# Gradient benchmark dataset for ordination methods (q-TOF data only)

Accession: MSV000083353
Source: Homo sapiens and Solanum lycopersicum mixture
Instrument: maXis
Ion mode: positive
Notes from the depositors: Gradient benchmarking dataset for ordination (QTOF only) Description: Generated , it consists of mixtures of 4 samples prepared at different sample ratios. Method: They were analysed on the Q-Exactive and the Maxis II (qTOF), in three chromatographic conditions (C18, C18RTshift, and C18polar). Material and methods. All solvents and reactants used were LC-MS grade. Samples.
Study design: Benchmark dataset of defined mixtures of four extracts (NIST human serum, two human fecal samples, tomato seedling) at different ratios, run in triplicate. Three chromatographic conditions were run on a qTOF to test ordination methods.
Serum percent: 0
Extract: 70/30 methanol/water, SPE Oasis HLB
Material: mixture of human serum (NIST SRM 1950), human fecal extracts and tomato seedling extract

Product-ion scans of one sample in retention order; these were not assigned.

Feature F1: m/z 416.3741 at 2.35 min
peakList = [(114.0909, 9), (124.1116, 8), (126.1269, 10), (147.1165, 16), (159.1169, 11), (161.1326, 100), (162.1359, 13), (173.1324, 7), (255.2113, 76), (256.2147, 15), (273.2219, 99), (274.2259, 19), (398.3424, 93), (399.3442, 26)]

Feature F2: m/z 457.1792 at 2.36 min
peakList = [(85.0282, 41), (97.0276, 67), (99.0429, 6), (109.0277, 23), (115.0385, 64), (127.0385, 73), (128.0411, 6), (133.0488, 20), (145.0495, 100), (146.0513, 6), (163.0601, 12), (223.0598, 6), (241.0705, 12), (259.0803, 8)]

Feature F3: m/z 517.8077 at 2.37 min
peakList = [(97.0277, 5), (115.0388, 5), (127.0384, 6), (145.0496, 10), (161.1326, 8), (163.0603, 3), (255.2111, 16), (256.2147, 3), (273.2216, 7), (398.3419, 4), (416.3521, 100), (417.3556, 30), (418.3586, 5)]

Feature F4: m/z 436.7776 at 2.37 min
peakList = [(97.0284, 3), (161.1324, 9), (255.2107, 12), (273.2216, 11), (398.3400, 8), (416.3514, 100), (417.3547, 30), (418.3575, 6)]

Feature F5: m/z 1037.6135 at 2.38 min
peakList = [(416.3520, 6), (1034.5477, 100), (1035.5505, 88)]

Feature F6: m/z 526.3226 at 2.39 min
peakList = [(126.1270, 12), (127.0384, 11), (145.0491, 23), (161.1321, 45), (255.2107, 34), (416.3510, 81), (417.3551, 25), (457.2057, 92), (457.7074, 37), (462.7502, 19), (479.1360, 16), (519.7659, 100), (520.2651, 61), (520.7641, 17)]

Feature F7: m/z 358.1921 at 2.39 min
peakList = [(97.0280, 21), (147.1171, 20), (158.9948, 27), (161.1318, 85), (173.1319, 20), (177.0079, 22), (189.0087, 18), (201.0076, 37), (219.0191, 52), (237.0287, 100), (255.2118, 44), (261.0299, 23), (273.2209, 20), (279.0381, 41)]

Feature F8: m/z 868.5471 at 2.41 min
peakList = [(866.4861, 100)]

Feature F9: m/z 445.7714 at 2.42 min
peakList = [(189.0434, 7), (207.0563, 16), (208.0558, 6), (233.0678, 14), (251.0846, 11), (255.2165, 6), (261.0276, 6), (277.0969, 12), (372.7157, 6), (398.3411, 100), (399.3400, 37), (400.3452, 7), (428.3189, 6), (429.3200, 7)]

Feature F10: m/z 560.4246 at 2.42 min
peakList = [(131.0849, 7), (149.0949, 18), (161.1300, 16), (255.2068, 9), (363.0615, 16), (416.3496, 20), (457.2043, 34), (457.7117, 10), (519.2496, 8), (527.7613, 37), (528.2649, 18), (528.7667, 21), (536.7544, 7), (558.3777, 100)]

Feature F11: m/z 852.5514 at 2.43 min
peakList = [(850.4888, 100)]

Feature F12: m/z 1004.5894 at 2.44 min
peakList = [(115.0375, 21), (163.0614, 13), (255.2107, 45), (273.2192, 27), (295.0995, 20), (398.3385, 19), (399.3433, 11), (416.3504, 100), (417.3541, 29), (435.2735, 28), (578.4009, 32), (986.5283, 17), (987.5370, 12), (1002.5301, 20)]

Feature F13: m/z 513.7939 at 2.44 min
peakList = [(114.0889, 19), (115.0374, 32), (126.1255, 19), (147.1170, 28), (159.1161, 17), (161.1308, 68), (255.2101, 36), (416.3527, 100), (417.3525, 27), (442.2006, 28), (442.7049, 26), (449.1235, 38), (504.7590, 46), (505.2632, 36)]

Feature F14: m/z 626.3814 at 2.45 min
peakList = [(133.0867, 6), (456.9886, 4), (478.9896, 4), (540.0047, 3), (541.0046, 12), (559.0195, 4), (622.0292, 4), (623.0285, 100), (624.0309, 37)]

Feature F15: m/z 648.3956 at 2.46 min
peakList = [(89.0611, 16), (133.0844, 69), (144.0724, 14), (166.0897, 25), (177.1106, 100), (179.1275, 13), (210.1155, 20), (221.1333, 28), (262.1218, 12), (283.1778, 17), (393.2050, 14), (645.3569, 30), (645.8423, 21), (646.8572, 12)]

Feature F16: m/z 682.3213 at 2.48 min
peakList = [(147.0435, 11), (175.0375, 4), (177.0554, 5), (179.0706, 8), (207.0650, 32), (208.0676, 4), (221.0802, 100), (222.0836, 10), (623.2117, 6)]

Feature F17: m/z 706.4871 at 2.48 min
peakList = [(89.0621, 11), (195.0733, 7), (269.0919, 6), (276.0834, 6), (365.1307, 6), (399.0992, 22), (400.1013, 6), (622.0637, 7), (644.0163, 13), (670.8851, 6), (704.4344, 100)]

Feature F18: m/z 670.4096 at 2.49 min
peakList = [(89.0588, 24), (133.0845, 83), (144.0754, 36), (166.0924, 32), (177.1124, 100), (188.1026, 32), (199.0920, 12), (221.1402, 29), (283.1743, 21), (309.1915, 14), (622.0240, 25), (667.3699, 24), (667.8695, 42), (668.3615, 34)]

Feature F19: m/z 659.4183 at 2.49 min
peakList = [(89.0588, 24), (133.0844, 100), (134.0884, 7), (159.1012, 8), (177.1125, 76), (221.1337, 19), (239.1455, 8), (243.1196, 9), (265.1564, 12), (283.1729, 11), (287.1398, 7), (437.2250, 7), (463.2541, 9), (657.3524, 8)]

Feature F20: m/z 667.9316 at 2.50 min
peakList = [(89.0578, 26), (124.0807, 14), (133.0855, 100), (144.0769, 19), (166.0908, 18), (175.0961, 19), (177.0558, 13), (177.1122, 36), (188.1032, 13), (221.1356, 22), (265.1680, 14), (421.0862, 21), (479.2380, 15), (622.0308, 84)]

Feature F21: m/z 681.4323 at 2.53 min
peakList = [(89.0589, 16), (133.0857, 70), (144.0801, 9), (147.0400, 9), (177.1132, 37), (179.0676, 16), (199.0934, 9), (207.0637, 42), (221.0803, 100), (221.1394, 16), (222.0826, 16), (239.1478, 8), (437.2309, 9), (622.0279, 17)]

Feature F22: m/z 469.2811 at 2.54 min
peakList = [(89.0590, 33), (133.0857, 100), (177.1120, 76), (178.1121, 10), (221.1387, 27), (243.1182, 11), (251.0822, 20), (277.0959, 17), (305.1526, 17), (331.1699, 13), (349.1807, 19), (393.2075, 14), (435.2209, 16), (437.2363, 35)]

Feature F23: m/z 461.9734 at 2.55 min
peakList = [(87.0422, 21), (89.0593, 58), (113.0611, 8), (133.0850, 100), (134.0847, 6), (142.0935, 6), (159.1085, 10), (177.1126, 37), (179.1290, 6), (207.0517, 7), (221.1360, 16), (239.1552, 8), (277.0038, 6), (444.3037, 8)]

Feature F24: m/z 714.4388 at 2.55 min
peakList = [(133.0855, 30), (144.0760, 6), (147.0430, 5), (166.0903, 7), (177.1120, 17), (179.0696, 11), (207.0647, 15), (210.1159, 7), (221.1383, 6), (251.0914, 100), (252.0939, 16), (283.1741, 6), (711.4000, 6), (712.2892, 6)]

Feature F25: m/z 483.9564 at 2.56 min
peakList = [(89.0590, 28), (133.0852, 100), (177.1125, 93), (182.0572, 14), (207.0575, 18), (221.1387, 30), (251.0786, 28), (277.0982, 25), (305.1598, 16), (349.1843, 20), (437.2351, 35), (481.2598, 30), (481.9180, 14), (482.2598, 15)]

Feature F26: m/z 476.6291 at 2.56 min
peakList = [(87.0434, 12), (89.0585, 49), (102.0682, 14), (124.0764, 7), (131.0720, 12), (133.0857, 100), (134.0885, 10), (177.1112, 82), (183.0757, 7), (221.1391, 20), (239.1438, 8), (251.0799, 9), (283.1766, 12), (435.2246, 7)]

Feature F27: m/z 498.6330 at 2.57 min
peakList = [(89.0594, 33), (133.0852, 100), (144.0761, 27), (177.1123, 56), (182.0582, 31), (207.0543, 52), (218.0988, 25), (233.0692, 50), (251.0812, 82), (277.0933, 80), (283.1755, 30), (481.2625, 24), (496.5969, 93), (496.9322, 70)]

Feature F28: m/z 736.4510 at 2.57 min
peakList = [(89.0597, 29), (133.0847, 100), (144.0763, 38), (166.0882, 44), (177.1122, 96), (188.1042, 62), (221.1389, 31), (265.1590, 21), (283.1757, 24), (430.3318, 36), (733.4012, 45), (733.9049, 44), (734.4136, 38), (734.9084, 21)]

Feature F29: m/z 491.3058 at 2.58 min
peakList = [(87.0438, 12), (89.0590, 43), (131.0709, 10), (133.0850, 100), (174.0746, 17), (177.1122, 64), (199.0909, 12), (207.0558, 10), (221.1385, 32), (251.0809, 20), (277.0972, 15), (283.1778, 22), (437.2347, 10), (474.3542, 12)]

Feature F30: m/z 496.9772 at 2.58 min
peakList = [(89.0592, 38), (102.0648, 9), (133.0853, 100), (177.1128, 65), (207.0559, 12), (243.1200, 12), (251.0812, 14), (277.0968, 13), (305.1583, 12), (321.1256, 10), (349.1847, 16), (393.2106, 17), (437.2346, 20), (481.2619, 21)]

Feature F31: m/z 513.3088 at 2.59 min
peakList = [(89.0597, 26), (133.0857, 93), (144.0768, 24), (160.0501, 21), (177.1116, 62), (188.1040, 24), (196.0865, 22), (207.0541, 31), (221.1395, 25), (233.0706, 27), (251.0791, 54), (277.0949, 47), (511.2758, 73), (511.6088, 100)]

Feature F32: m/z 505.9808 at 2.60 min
peakList = [(89.0588, 34), (133.0853, 100), (144.0762, 11), (166.0886, 12), (177.1115, 67), (178.1154, 11), (188.1018, 14), (221.1425, 25), (277.0915, 14), (283.1767, 20), (305.1588, 11), (393.2112, 17), (419.2223, 10), (437.2354, 19)]

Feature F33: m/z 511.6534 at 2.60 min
peakList = [(89.0590, 35), (133.0850, 100), (144.0791, 19), (177.1117, 92), (188.1026, 17), (207.0538, 23), (221.1353, 33), (240.1138, 21), (251.0800, 35), (277.0936, 24), (349.1862, 18), (416.3501, 35), (437.2349, 26), (481.2590, 29)]

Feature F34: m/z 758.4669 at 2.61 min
peakList = [(87.0445, 12), (89.0588, 42), (131.0686, 15), (133.0858, 100), (144.0773, 19), (147.0436, 16), (166.0919, 12), (177.1106, 92), (188.1070, 14), (210.1156, 12), (221.1357, 21), (283.1737, 15), (755.4096, 12), (755.9123, 12)]

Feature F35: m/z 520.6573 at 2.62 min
peakList = [(89.0592, 26), (133.0854, 100), (144.0770, 11), (166.0902, 11), (174.0725, 13), (177.1120, 72), (178.1145, 10), (188.1026, 12), (199.0908, 13), (221.1390, 23), (239.1501, 9), (283.1752, 13), (393.2107, 10), (437.2347, 10)]

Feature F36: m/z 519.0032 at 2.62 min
peakList = [(89.0595, 32), (133.0851, 100), (144.0775, 12), (166.0860, 12), (174.0766, 13), (177.1124, 89), (188.1061, 11), (199.0955, 10), (207.0575, 10), (221.1413, 24), (277.0947, 15), (283.1733, 11), (287.1464, 12), (481.2572, 10)]

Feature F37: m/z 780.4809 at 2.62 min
peakList = [(89.0596, 21), (133.0854, 100), (144.0764, 13), (166.0912, 16), (177.1131, 55), (178.1185, 13), (188.1048, 15), (207.0652, 39), (210.1167, 11), (221.1403, 28), (392.1874, 9), (435.2223, 8), (777.4313, 14), (778.4408, 17)]

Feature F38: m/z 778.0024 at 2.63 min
peakList = [(89.0601, 34), (133.0863, 100), (144.0797, 12), (166.0867, 10), (175.0936, 15), (177.1116, 78), (178.1162, 11), (188.1033, 13), (199.1281, 12), (221.1420, 15), (239.1483, 16), (283.1782, 17), (284.1788, 10), (622.0291, 13)]

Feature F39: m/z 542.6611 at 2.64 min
peakList = [(89.0596, 26), (133.0854, 93), (144.0767, 39), (156.0774, 67), (166.0894, 33), (177.1115, 91), (188.1040, 24), (207.0570, 24), (277.0962, 22), (492.3187, 34), (510.3322, 46), (528.3420, 38), (540.6306, 100), (540.9630, 97)]

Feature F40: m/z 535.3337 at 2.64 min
peakList = [(89.0596, 27), (102.0676, 8), (131.0705, 11), (133.0853, 100), (144.0778, 9), (166.0894, 10), (177.1130, 71), (199.0966, 9), (221.1402, 25), (283.1730, 14), (393.2150, 8), (437.2379, 12), (523.2772, 9), (525.2927, 8)]

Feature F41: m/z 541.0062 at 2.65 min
peakList = [(89.0583, 22), (133.0859, 100), (144.0778, 23), (166.0903, 19), (177.1120, 78), (188.1043, 14), (221.1371, 27), (251.0795, 11), (277.0965, 11), (349.1804, 11), (393.2080, 14), (437.2363, 18), (481.2623, 15), (525.2872, 19)]

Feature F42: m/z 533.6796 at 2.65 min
peakList = [(89.0596, 31), (102.0664, 8), (117.0889, 5), (133.0858, 100), (134.0880, 8), (144.0773, 7), (166.0902, 5), (177.1125, 51), (188.1045, 6), (221.1395, 18), (239.1509, 6), (283.1740, 6), (302.9876, 10), (348.9744, 7)]

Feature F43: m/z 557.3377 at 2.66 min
peakList = [(89.0586, 18), (133.0853, 100), (144.0778, 29), (166.0900, 25), (177.1117, 76), (188.1027, 38), (207.0548, 15), (221.1384, 18), (233.0719, 14), (251.0821, 23), (277.0951, 16), (283.1741, 15), (555.3040, 74), (555.6349, 76)]

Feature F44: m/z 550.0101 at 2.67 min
peakList = [(89.0587, 31), (124.0796, 11), (133.0856, 100), (144.0773, 10), (156.0760, 9), (166.0882, 10), (175.0958, 7), (177.1127, 70), (221.1401, 16), (265.1635, 8), (277.0990, 8), (283.1717, 15), (287.1474, 8), (547.3598, 7)]

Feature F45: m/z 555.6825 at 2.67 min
peakList = [(89.0597, 30), (102.0682, 13), (124.0811, 12), (133.0862, 100), (144.0781, 15), (166.0899, 12), (177.1133, 65), (188.1037, 19), (221.1381, 23), (283.1770, 13), (349.1827, 12), (437.2351, 16), (481.2610, 19), (525.2901, 14)]

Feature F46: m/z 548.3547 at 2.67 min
peakList = [(87.0436, 7), (89.0591, 29), (102.0691, 8), (115.0749, 5), (131.0683, 5), (133.0860, 100), (134.0894, 7), (156.0777, 9), (175.0947, 7), (177.1129, 63), (178.1160, 6), (221.1366, 12), (283.1743, 10), (510.3350, 6)]

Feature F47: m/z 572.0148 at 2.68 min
peakList = [(89.0600, 17), (133.0855, 100), (144.0768, 32), (166.0914, 42), (177.1124, 92), (188.1026, 23), (199.0937, 14), (221.1383, 23), (283.1753, 18), (393.2096, 14), (437.2378, 14), (525.2838, 14), (569.9792, 59), (570.3143, 63)]

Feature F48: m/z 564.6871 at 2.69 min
peakList = [(89.0579, 26), (102.0678, 10), (121.0639, 13), (133.0854, 100), (134.0873, 8), (144.0766, 8), (146.0944, 8), (177.1116, 64), (178.1173, 8), (188.1025, 13), (221.1382, 25), (239.1487, 9), (283.1773, 11), (428.1522, 8)]

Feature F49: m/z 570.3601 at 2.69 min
peakList = [(89.0589, 26), (124.0799, 11), (133.0854, 100), (134.0893, 12), (144.0775, 18), (146.0944, 11), (166.0905, 17), (177.1127, 65), (188.1049, 11), (221.1380, 16), (283.1756, 15), (393.2118, 11), (437.2391, 11), (525.2874, 11)]

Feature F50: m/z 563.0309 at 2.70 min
peakList = [(87.0433, 8), (89.0591, 29), (102.0671, 8), (117.0906, 6), (131.0698, 5), (133.0858, 100), (144.0775, 8), (175.0965, 6), (177.1120, 38), (178.1136, 7), (221.1392, 13), (239.1515, 6), (283.1747, 7), (428.1514, 9)]

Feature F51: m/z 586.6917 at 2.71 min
peakList = [(89.0581, 18), (102.0674, 13), (133.0856, 100), (144.0760, 25), (146.0949, 12), (166.0900, 12), (177.1125, 71), (188.1035, 18), (221.1394, 25), (283.1752, 12), (393.2097, 14), (569.3115, 13), (584.6543, 19), (584.9836, 27)]

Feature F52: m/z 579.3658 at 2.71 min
peakList = [(89.0585, 19), (102.0659, 8), (117.0894, 6), (133.0860, 100), (146.0929, 8), (166.0907, 6), (174.0724, 6), (177.1129, 45), (188.1028, 7), (199.0942, 5), (221.1393, 15), (239.1486, 7), (255.2107, 8), (283.1777, 10)]

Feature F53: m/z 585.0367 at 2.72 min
peakList = [(89.0585, 19), (102.0663, 16), (124.0805, 11), (133.0856, 100), (144.0760, 18), (146.0952, 11), (177.1124, 78), (188.1039, 16), (221.1398, 26), (349.1810, 12), (393.2104, 12), (437.2338, 12), (481.2684, 14), (525.2860, 13)]

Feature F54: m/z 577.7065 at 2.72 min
peakList = [(80.0545, 4), (87.0434, 5), (89.0586, 28), (124.0800, 5), (131.0697, 5), (133.0860, 100), (134.0918, 5), (159.1045, 5), (177.1113, 44), (221.1412, 9), (239.1520, 11), (255.2134, 12), (283.1761, 12), (560.3964, 6)]

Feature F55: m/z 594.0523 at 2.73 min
peakList = [(87.0427, 8), (89.0596, 31), (102.0663, 7), (117.0888, 8), (121.0644, 5), (124.0794, 7), (133.0856, 100), (134.0875, 8), (144.0778, 7), (177.1121, 52), (221.1384, 17), (239.1493, 6), (243.1228, 7), (283.1755, 9)]

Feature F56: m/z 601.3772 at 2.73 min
peakList = [(89.0580, 23), (131.0711, 13), (133.0856, 100), (144.0782, 19), (166.0906, 14), (177.1116, 51), (188.1041, 10), (221.1371, 24), (283.1764, 15), (349.1839, 14), (393.2095, 17), (437.2356, 14), (525.2908, 12), (599.6667, 12)]

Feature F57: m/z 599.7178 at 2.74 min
peakList = [(89.0593, 24), (102.0676, 18), (133.0859, 100), (144.0749, 9), (168.1065, 9), (177.1124, 61), (188.1035, 9), (221.1388, 22), (283.1756, 14), (349.1826, 12), (393.2074, 15), (437.2343, 13), (481.2639, 20), (569.3107, 14)]

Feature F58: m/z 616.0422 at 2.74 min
peakList = [(89.0579, 21), (133.0858, 100), (144.0769, 36), (166.0888, 19), (177.1124, 67), (188.1027, 26), (210.1162, 13), (221.1370, 17), (232.1307, 20), (283.1727, 18), (393.2083, 14), (437.2325, 13), (613.3380, 14), (614.3314, 15)]

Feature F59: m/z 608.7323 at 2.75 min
peakList = [(87.0428, 5), (89.0579, 31), (102.0673, 12), (113.0623, 6), (124.0825, 6), (131.0692, 10), (133.0855, 100), (177.1121, 50), (178.1153, 6), (221.1389, 8), (239.1494, 5), (283.1763, 8), (295.0975, 10), (330.0930, 6)]

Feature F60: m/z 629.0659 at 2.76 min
peakList = [(89.0595, 24), (121.0634, 32), (133.0851, 100), (144.0773, 26), (166.0913, 25), (177.0544, 45), (177.1131, 97), (188.1038, 24), (201.0546, 32), (210.1174, 25), (221.1380, 25), (283.1773, 26), (489.1763, 31), (578.4023, 34)]

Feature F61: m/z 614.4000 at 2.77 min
peakList = [(89.0598, 27), (133.0860, 100), (177.1129, 34), (178.1124, 7), (221.1395, 14), (239.1501, 7), (283.1790, 10), (295.0960, 9), (296.0999, 9), (350.1053, 10), (393.2063, 10), (437.2489, 8), (525.2885, 15), (570.3189, 7)]

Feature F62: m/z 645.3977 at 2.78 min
peakList = [(89.0589, 26), (133.0850, 100), (144.0762, 25), (166.0923, 22), (175.0410, 27), (177.0563, 50), (177.1121, 80), (178.1170, 20), (188.1032, 48), (201.0587, 22), (221.1396, 23), (283.1735, 36), (325.1082, 39), (462.1906, 38)]

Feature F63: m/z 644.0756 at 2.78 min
peakList = [(89.0575, 18), (102.0697, 17), (121.0656, 12), (133.0866, 100), (144.0807, 17), (166.0894, 23), (177.0564, 36), (177.1142, 38), (201.0553, 17), (210.1149, 16), (221.1398, 45), (283.1774, 17), (325.1091, 25), (462.1972, 22)]

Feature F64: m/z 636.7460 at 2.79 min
peakList = [(89.0586, 33), (102.0681, 12), (117.0897, 11), (121.0640, 14), (133.0865, 100), (134.0923, 12), (175.0935, 10), (177.1117, 62), (221.1422, 20), (325.1097, 11), (350.1110, 10), (489.1604, 13), (576.3826, 10), (602.0278, 11)]

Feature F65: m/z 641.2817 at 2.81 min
peakList = [(145.0643, 7), (201.0553, 14), (265.0880, 9), (293.0818, 20), (297.1121, 7), (307.0969, 30), (308.0993, 6), (323.0883, 5), (325.1081, 100), (326.1129, 21), (351.0871, 57), (352.0927, 11), (380.1176, 5), (462.1894, 10)]

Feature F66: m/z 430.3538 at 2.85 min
peakList = [(114.0921, 17), (121.1057, 21), (137.0592, 16), (145.1035, 17), (147.1195, 17), (161.1337, 20), (211.1478, 23), (269.1929, 83), (270.1918, 31), (271.2022, 20), (410.3093, 46), (412.3205, 100), (413.3249, 34), (414.3302, 20)]

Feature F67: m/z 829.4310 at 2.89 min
peakList = [(118.0679, 3), (120.0771, 5), (146.0620, 7), (222.1627, 6), (250.1567, 100), (251.1562, 18), (310.1900, 16), (312.2065, 6), (338.1868, 11), (339.1868, 5), (356.2035, 6), (475.2092, 3), (723.3470, 5), (811.3865, 5)]

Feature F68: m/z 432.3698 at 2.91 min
peakList = [(112.0764, 13), (133.0972, 5), (145.1019, 4), (161.1340, 19), (255.2134, 7), (271.2035, 13), (272.2106, 6), (273.2221, 8), (398.3414, 8), (412.3196, 10), (413.3238, 4), (414.3379, 100), (415.3407, 29), (416.3503, 11)]

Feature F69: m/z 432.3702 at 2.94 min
peakList = [(112.0761, 15), (161.1325, 8), (273.2215, 6), (414.3368, 100), (415.3405, 29), (416.3514, 6)]

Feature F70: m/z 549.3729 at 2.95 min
peakList = [(126.0922, 3), (166.0860, 7), (180.1030, 6), (257.1629, 5), (299.1770, 17), (300.1835, 17), (301.1926, 100), (302.1935, 19), (303.1729, 4), (424.2605, 75), (425.2660, 19), (426.2748, 63), (427.2805, 18), (547.3618, 4)]

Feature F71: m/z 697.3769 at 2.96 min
peakList = [(84.0409, 19), (171.1072, 19), (193.1227, 29), (197.0954, 19), (209.0800, 24), (255.2042, 23), (327.1924, 21), (368.1839, 21), (435.2746, 22), (469.2055, 100), (470.2055, 41), (532.2188, 20), (576.3900, 78), (578.4037, 22)]

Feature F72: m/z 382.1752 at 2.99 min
peakList = [(182.0497, 100), (183.0506, 8), (194.0491, 27), (250.1122, 41), (251.1148, 5)]

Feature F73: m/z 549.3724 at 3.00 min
peakList = [(299.1760, 48), (300.1836, 100), (301.1870, 20), (424.2593, 8), (425.2679, 16), (426.2724, 5)]

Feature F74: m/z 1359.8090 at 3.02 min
peakList = [(187.1487, 31), (201.1642, 25), (203.1800, 23), (235.1336, 38), (391.3002, 28), (409.3101, 17), (419.2949, 21), (435.2903, 21), (437.3056, 100), (438.3109, 31), (453.2992, 35), (455.3168, 60), (481.2951, 28), (499.3024, 18)]

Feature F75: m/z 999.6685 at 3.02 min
peakList = [(187.1471, 51), (191.1790, 31), (201.1634, 45), (235.1338, 51), (247.1729, 38), (391.2989, 48), (409.3110, 34), (419.2967, 27), (435.2914, 27), (437.3027, 100), (438.3093, 26), (453.2994, 30), (455.3160, 36), (481.2928, 39)]

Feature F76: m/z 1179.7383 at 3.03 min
peakList = [(201.1638, 35), (235.1337, 25), (391.3011, 41), (409.3096, 30), (419.2935, 27), (435.2896, 25), (437.3058, 100), (438.3072, 28), (453.3015, 49), (455.3140, 75), (456.3206, 29), (471.3124, 31), (481.2958, 52), (482.2917, 23)]

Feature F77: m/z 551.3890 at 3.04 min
peakList = [(299.1765, 14), (300.1824, 28), (301.1926, 70), (302.1920, 12), (425.2734, 3), (426.2008, 3), (426.2761, 100), (427.2799, 32), (428.2820, 6), (549.3516, 6)]

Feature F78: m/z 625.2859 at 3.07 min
peakList = [(307.0967, 3), (325.1082, 8), (351.0858, 5), (393.9708, 5), (455.9880, 3), (475.9927, 4), (477.9895, 7), (540.0070, 15), (541.0089, 5), (558.0182, 5), (622.0291, 100), (623.0331, 33)]

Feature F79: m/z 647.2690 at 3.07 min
peakList = [(167.0830, 50), (299.1349, 50), (323.0999, 41), (352.1017, 41), (416.3486, 45), (450.2052, 83), (468.1431, 84), (484.1692, 100), (497.1343, 48), (603.1874, 41), (622.0291, 54), (633.2283, 66), (645.3067, 47), (645.3432, 67)]

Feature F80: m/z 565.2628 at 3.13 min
peakList = [(119.0485, 7), (121.0645, 11), (147.0450, 100), (148.0508, 7), (164.0667, 4), (239.1065, 14), (240.1136, 6), (256.1414, 5), (265.0872, 5), (402.1714, 14), (419.2033, 3), (428.1330, 3), (563.3621, 6)]

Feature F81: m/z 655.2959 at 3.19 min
peakList = [(117.0314, 4), (121.0627, 5), (137.0605, 4), (145.0336, 9), (177.0544, 100), (178.0579, 15), (201.0608, 3), (316.1507, 3), (337.2195, 3), (342.1316, 3), (355.1177, 11), (492.2045, 4)]

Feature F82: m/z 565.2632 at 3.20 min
peakList = [(121.0632, 11), (147.0459, 4), (171.0440, 8), (219.0809, 9), (223.0765, 3), (237.0926, 11), (247.0766, 34), (248.0812, 6), (263.0700, 24), (265.0869, 100), (266.0899, 19), (291.0656, 52), (292.0707, 13), (402.1715, 11)]

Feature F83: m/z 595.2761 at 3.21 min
peakList = [(147.0420, 7), (161.0587, 16), (164.0707, 8), (235.0779, 19), (263.0748, 11), (267.1016, 22), (277.0806, 14), (280.0720, 6), (293.0823, 13), (295.0986, 100), (296.1017, 31), (321.0789, 49), (322.0822, 12), (432.1797, 13)]

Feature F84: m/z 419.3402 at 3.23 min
peakList = [(107.0851, 4), (130.0638, 27), (145.1008, 6), (157.1018, 5), (183.1121, 4), (229.0703, 4), (243.0876, 5), (244.0950, 100), (245.0993, 29), (252.1882, 4), (289.1279, 67), (290.1300, 11), (295.1508, 6), (383.2983, 4)]

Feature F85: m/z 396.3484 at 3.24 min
peakList = [(97.0650, 80), (121.0645, 78), (128.0634, 75), (166.1585, 75), (317.1967, 100), (337.2156, 96)]

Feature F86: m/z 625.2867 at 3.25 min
peakList = [(201.0550, 6), (265.0876, 5), (293.0818, 9), (307.0970, 17), (325.1077, 42), (326.1114, 9), (351.0871, 26), (352.0903, 5), (462.1920, 6), (477.9905, 7), (540.0071, 16), (558.0154, 5), (622.0291, 100), (623.0324, 33)]

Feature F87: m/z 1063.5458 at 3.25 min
peakList = [(133.0471, 5), (145.0488, 6), (163.0607, 12), (295.1019, 10), (325.1127, 11), (331.2280, 13), (332.2352, 5), (409.2729, 5), (427.2849, 14), (445.2306, 4), (445.2954, 100), (446.2997, 25), (447.3007, 8), (607.3463, 19)]

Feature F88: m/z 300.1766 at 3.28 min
peakList = [(103.0541, 10), (112.0753, 9), (115.0516, 8), (131.0490, 7), (141.0692, 66), (142.0730, 14), (152.1013, 8), (169.0412, 9), (169.0644, 100), (170.0668, 18), (187.0696, 14), (197.0606, 29), (215.0700, 24), (216.0709, 11)]

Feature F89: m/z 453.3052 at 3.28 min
peakList = [(116.9883, 19), (119.0880, 18), (121.0636, 23), (134.0185, 17), (143.0880, 24), (187.1420, 17), (199.1491, 19), (351.2531, 100), (375.2494, 25), (376.2510, 19), (377.0973, 18), (393.2663, 35), (416.1476, 23), (434.1624, 49)]

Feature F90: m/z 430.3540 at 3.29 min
peakList = [(107.0841, 10), (114.0904, 17), (124.1130, 9), (126.1259, 14), (145.1030, 11), (147.1168, 10), (161.1319, 10), (193.1205, 13), (251.1789, 11), (273.2238, 10), (287.2003, 100), (288.2082, 13), (412.3223, 69), (413.3239, 21)]

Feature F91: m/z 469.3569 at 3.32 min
peakList = [(133.1016, 44), (135.1175, 31), (145.1002, 40), (147.1181, 38), (159.1163, 43), (173.1334, 43), (185.1322, 30), (187.1488, 61), (199.1476, 63), (201.1642, 100), (203.1440, 58), (213.1629, 46), (217.1594, 38), (405.3139, 42)]
